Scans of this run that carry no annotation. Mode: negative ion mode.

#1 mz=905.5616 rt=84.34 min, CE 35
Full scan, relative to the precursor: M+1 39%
345.0711 (217), 452.5118 (315), 453.3093 (999), 454.4219 (172), 532.9641 (246), 564.2762 (490), 565.4125 (490), 788.8727 (290), 830.5010 (549), 843.0202 (396), 844.7436 (275), 845.4384 (284), 847.4774 (509), 860.5641 (491), 861.3792 (209), 863.8883 (462), 888.6257 (194), 889.4342 (490)

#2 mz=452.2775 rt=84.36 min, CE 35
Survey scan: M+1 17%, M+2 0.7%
196.1321 (21), 214.1734 (13), 255.2498 (999)

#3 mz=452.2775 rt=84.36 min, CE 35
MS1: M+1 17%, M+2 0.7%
196.1369 (21), 214.0191 (16), 255.2922 (999), 256.2619 (240)

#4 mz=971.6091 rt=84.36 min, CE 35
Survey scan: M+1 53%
452.3440 (999), 453.3715 (211), 641.3311 (10), 824.1429 (13), 928.4620 (15), 949.9293 (13), 954.3372 (10)

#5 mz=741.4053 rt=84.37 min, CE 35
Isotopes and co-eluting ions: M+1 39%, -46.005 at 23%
265.0564 (134), 279.2950 (630), 280.3098 (999), 293.2537 (129), 410.2468 (123), 447.3469 (121), 473.4644 (120), 505.3127 (466), 569.6639 (112), 612.8940 (170), 667.5594 (102), 672.6886 (290), 677.4612 (211), 681.6027 (170), 695.0449 (777), 697.9091 (552), 713.3393 (130), 723.1862 (566)

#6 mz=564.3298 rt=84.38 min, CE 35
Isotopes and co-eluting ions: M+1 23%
452.2695 (11), 504.4133 (90), 505.5241 (360), 506.4669 (999), 520.2896 (16), 522.4855 (12)

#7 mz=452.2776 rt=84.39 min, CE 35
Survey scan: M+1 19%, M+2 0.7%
196.1319 (20), 255.2748 (999)

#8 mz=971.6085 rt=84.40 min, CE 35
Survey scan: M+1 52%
452.3175 (999), 453.3098 (286), 630.0040 (11), 904.6314 (18), 943.0240 (13)

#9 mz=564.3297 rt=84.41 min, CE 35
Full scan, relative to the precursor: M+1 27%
504.4046 (161), 505.4422 (389), 506.3895 (999), 520.2978 (14)

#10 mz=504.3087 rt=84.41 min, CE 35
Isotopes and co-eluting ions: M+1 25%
224.0854 (19), 242.1741 (13), 279.2738 (999)

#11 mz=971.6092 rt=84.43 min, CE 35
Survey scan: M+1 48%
452.3545 (999), 453.3992 (324)

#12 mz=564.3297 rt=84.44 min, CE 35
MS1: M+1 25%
504.3361 (57), 505.3939 (251), 506.4394 (999)

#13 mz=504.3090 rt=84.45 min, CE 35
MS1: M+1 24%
224.0445 (25), 242.1779 (14), 279.2740 (999)

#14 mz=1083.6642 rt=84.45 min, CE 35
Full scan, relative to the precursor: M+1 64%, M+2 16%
1039.3867 (999)

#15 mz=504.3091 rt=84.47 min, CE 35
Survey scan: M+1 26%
224.1460 (19), 242.2303 (17), 279.2753 (999)

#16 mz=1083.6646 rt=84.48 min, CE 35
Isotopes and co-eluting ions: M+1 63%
563.5044 (191), 605.4324 (606), 725.0289 (324), 750.4216 (725), 752.5635 (769), 789.0659 (607), 791.4815 (342), 920.4235 (999), 973.7147 (168), 1037.9440 (321), 1066.5952 (538), 1079.7656 (698)

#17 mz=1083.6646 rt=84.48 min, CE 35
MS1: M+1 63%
383.0046 (271), 724.8807 (909), 750.5488 (830), 751.6493 (153), 753.7548 (591), 834.5371 (910), 900.1969 (149), 1011.8699 (360), 1028.4547 (999), 1039.6646 (176)

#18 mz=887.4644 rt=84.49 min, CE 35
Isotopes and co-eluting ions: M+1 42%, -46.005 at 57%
526.5395 (255), 542.8951 (800), 552.2653 (176), 556.3923 (198), 557.2375 (973), 574.2780 (184), 575.2621 (611), 592.8641 (287), 617.2958 (211), 669.2868 (611), 777.7182 (226), 797.9147 (185), 837.6715 (952), 840.9259 (229), 841.7660 (999), 849.4900 (457), 851.6854 (428), 859.1318 (209)

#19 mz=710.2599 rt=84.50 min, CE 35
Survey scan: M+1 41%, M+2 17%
297.3351 (226), 305.9764 (320), 311.3368 (431), 411.2940 (222), 503.4603 (175), 575.1503 (202), 577.2736 (215), 584.2737 (251), 596.0613 (174), 645.0288 (999), 649.3067 (566), 650.3765 (881), 662.9920 (454), 664.1807 (728), 665.5958 (221), 666.4620 (306), 691.1801 (191), 692.3596 (722)

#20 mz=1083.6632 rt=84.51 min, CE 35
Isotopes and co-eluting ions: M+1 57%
630.6479 (105), 750.8925 (401), 751.5437 (843), 752.1669 (999), 753.0649 (417), 760.7940 (241), 797.1580 (71), 869.0353 (233), 943.5514 (111), 1024.2765 (119), 1035.2338 (296), 1040.6616 (399), 1068.4513 (118)

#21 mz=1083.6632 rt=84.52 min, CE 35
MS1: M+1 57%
486.7865 (903), 727.9908 (239), 739.9025 (602), 752.4917 (478), 753.6002 (434), 833.0671 (637), 882.8344 (999), 923.6904 (350), 928.7120 (649), 985.3867 (877), 999.9045 (992), 1018.3475 (653), 1038.7698 (728), 1040.1937 (210), 1043.1162 (235), 1050.6699 (308)

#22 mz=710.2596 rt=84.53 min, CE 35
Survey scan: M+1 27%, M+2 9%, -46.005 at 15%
455.5533 (427), 461.2976 (267), 471.0781 (404), 485.2245 (612), 593.4935 (210), 604.5529 (261), 619.9565 (404), 621.7866 (397), 638.4886 (249), 649.3089 (286), 650.3543 (999), 663.1827 (312), 664.4349 (702), 665.3270 (390), 667.8680 (262), 673.4630 (332), 691.5178 (574), 692.3629 (395)

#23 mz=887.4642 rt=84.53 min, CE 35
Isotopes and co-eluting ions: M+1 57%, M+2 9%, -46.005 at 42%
367.1736 (197), 473.2307 (195), 494.2959 (165), 506.0303 (369), 514.7672 (143), 515.4945 (124), 516.2115 (235), 585.5499 (268), 601.7292 (891), 623.7304 (376), 683.0711 (999), 759.2216 (464), 794.8160 (322), 801.4244 (238), 841.4798 (612), 851.6360 (227), 852.5246 (316), 857.6786 (557)

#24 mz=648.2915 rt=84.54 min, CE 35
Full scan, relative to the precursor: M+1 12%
191.0876 (47), 241.1727 (24), 289.2235 (28), 333.1641 (48), 410.3272 (14), 417.8364 (16), 504.4432 (75), 505.5967 (34), 516.1785 (15), 549.1502 (22), 564.2292 (999), 574.4490 (18), 588.3925 (30), 598.0695 (50), 602.0299 (140), 610.2272 (57), 629.9485 (150), 630.6419 (39)

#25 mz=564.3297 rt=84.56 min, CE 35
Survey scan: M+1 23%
504.3685 (999)

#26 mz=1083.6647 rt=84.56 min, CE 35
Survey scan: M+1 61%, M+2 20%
753.5801 (653), 804.9048 (311), 811.5627 (999)

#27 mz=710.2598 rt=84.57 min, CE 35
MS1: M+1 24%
213.0554 (260), 252.9727 (296), 431.6632 (282), 435.3170 (369), 453.1975 (369), 513.3958 (456), 516.2078 (529), 517.2545 (228), 617.0654 (320), 625.5320 (419), 633.3069 (225), 649.3231 (246), 650.3591 (999), 664.0030 (819), 673.4186 (390), 689.3728 (236), 692.5785 (252), 693.1937 (474)

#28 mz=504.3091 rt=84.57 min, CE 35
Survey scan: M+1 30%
224.0557 (24), 242.1411 (23), 279.3074 (999), 280.2728 (364)

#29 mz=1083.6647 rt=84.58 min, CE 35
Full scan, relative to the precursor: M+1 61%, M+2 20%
565.2785 (399), 778.6066 (861), 813.4877 (619), 833.1212 (609), 891.2217 (751), 941.0419 (859), 967.1272 (632), 1038.7577 (566), 1041.5852 (999)

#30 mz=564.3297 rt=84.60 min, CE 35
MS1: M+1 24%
504.3566 (999)

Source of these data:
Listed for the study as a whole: Petroselinum crispum, blank sample
Acquired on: LTQ-FT (Thermo Fisher Scientific)
Run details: cultivar: Paramount; organism: Petroselinum crispum; treatment: cultivation shelf grown, 34S labeled; tissue: shoot
Title: LC-MS analysis of parsley
Accession: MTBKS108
